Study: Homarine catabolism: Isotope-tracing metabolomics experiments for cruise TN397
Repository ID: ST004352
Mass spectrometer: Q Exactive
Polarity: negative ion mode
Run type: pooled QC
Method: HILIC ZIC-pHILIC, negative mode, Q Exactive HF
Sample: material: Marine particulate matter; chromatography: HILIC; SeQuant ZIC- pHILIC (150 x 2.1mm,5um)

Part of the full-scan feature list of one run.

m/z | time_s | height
157.0114 | 56 | 7.5e4
123.0302 | 58 | 5.1e4
96.9086 | 59 | 3.0e5
140.0456 | 59 | 1.1e5
248.7660 | 59 | 7.3e4
112.0506 | 59 | 6.2e4
166.0616 | 59 | 6.0e4
129.0295 | 59 | 5.2e4
101.0345 | 61 | 7.0e4
97.0086 | 62 | 2.1e5
76.9868 | 63 | 4.5e5
156.0560 | 63 | 9.4e4
134.0588 | 63 | 7.9e4
61.0270 | 65 | 1.3e5
84.0443 | 65 | 1.1e5
176.0823 | 65 | 7.8e4
108.0556 | 67 | 4.6e5
93.0083 | 67 | 4.3e5
162.0665 | 67 | 3.7e5
172.0621 | 67 | 3.7e5
135.0666 | 67 | 3.7e5
146.0714 | 67 | 3.1e5
148.0619 | 67 | 2.8e5
162.0777 | 67 | 2.7e5
146.0351 | 67 | 2.3e5
160.0509 | 67 | 2.3e5
119.0240 | 67 | 2.2e5
202.0731 | 67 | 2.2e5
187.0619 | 67 | 2.1e5
160.0620 | 67 | 2.1e5
93.0193 | 67 | 2.1e5
158.0463 | 67 | 2.1e5
104.0243 | 67 | 2.1e5
190.0729 | 67 | 2.1e5
123.0189 | 67 | 2.0e5
173.0461 | 67 | 1.9e5
133.0590 | 67 | 1.9e5
135.0302 | 67 | 1.8e5
151.0617 | 67 | 1.6e5
184.0623 | 67 | 1.6e5
139.0504 | 67 | 1.6e5
112.0506 | 67 | 1.6e5
174.0666 | 67 | 1.6e5
164.0458 | 67 | 1.5e5
138.0299 | 67 | 1.5e5
188.0572 | 67 | 1.4e5
203.0934 | 67 | 1.4e5
150.0300 | 67 | 1.3e5
155.0355 | 67 | 1.3e5
204.0887 | 67 | 1.3e5
191.0933 | 67 | 1.2e5
185.0827 | 67 | 1.2e5
143.0353 | 67 | 1.2e5
122.0713 | 67 | 1.2e5
119.0352 | 67 | 1.2e5
183.0670 | 67 | 1.1e5
199.0733 | 67 | 1.1e5
149.0824 | 67 | 1.1e5
201.0777 | 67 | 1.1e5
115.0291 | 67 | 1.1e5
200.0572 | 67 | 1.1e5
201.0890 | 67 | 1.0e5
168.0494 | 67 | 9.7e4
146.0544 | 67 | 9.7e4
137.0459 | 67 | 9.6e4
158.0716 | 67 | 9.4e4
146.0463 | 67 | 9.4e4
228.0890 | 67 | 9.2e4
63.9913 | 67 | 9.2e4
151.0504 | 67 | 8.9e4
187.0731 | 67 | 7.3e4
239.1059 | 67 | 6.4e4
96.9418 | 68 | 1.3e5
213.0887 | 69 | 1.2e5
61.9980 | 69 | 1.1e5
164.0823 | 69 | 1.0e5
142.0402 | 69 | 9.0e4
210.0783 | 69 | 7.7e4
239.1399 | 69 | 7.3e4
196.0624 | 69 | 6.9e4
177.0775 | 70 | 3.4e5
134.0714 | 70 | 2.9e5
79.0290 | 70 | 1.7e5
116.0342 | 70 | 1.1e5
68.0242 | 70 | 1.0e5
115.0502 | 70 | 9.1e4
93.0276 | 70 | 8.4e4
214.0794 | 71 | 1.0e5
61.0271 | 73 | 1.0e5
429.0731 | 73 | 5.6e4
265.1480 | 74 | 8.7e4
101.0233 | 74 | 7.3e4
84.9500 | 75 | 8.7e4
401.0273 | 75 | 5.7e4
91.0390 | 75 | 5.8e4
365.0607 | 76 | 1.2e5
129.0295 | 76 | 5.9e4
165.0406 | 76 | 5.4e4
222.9696 | 76 | 5.3e4
351.0454 | 77 | 2.6e5
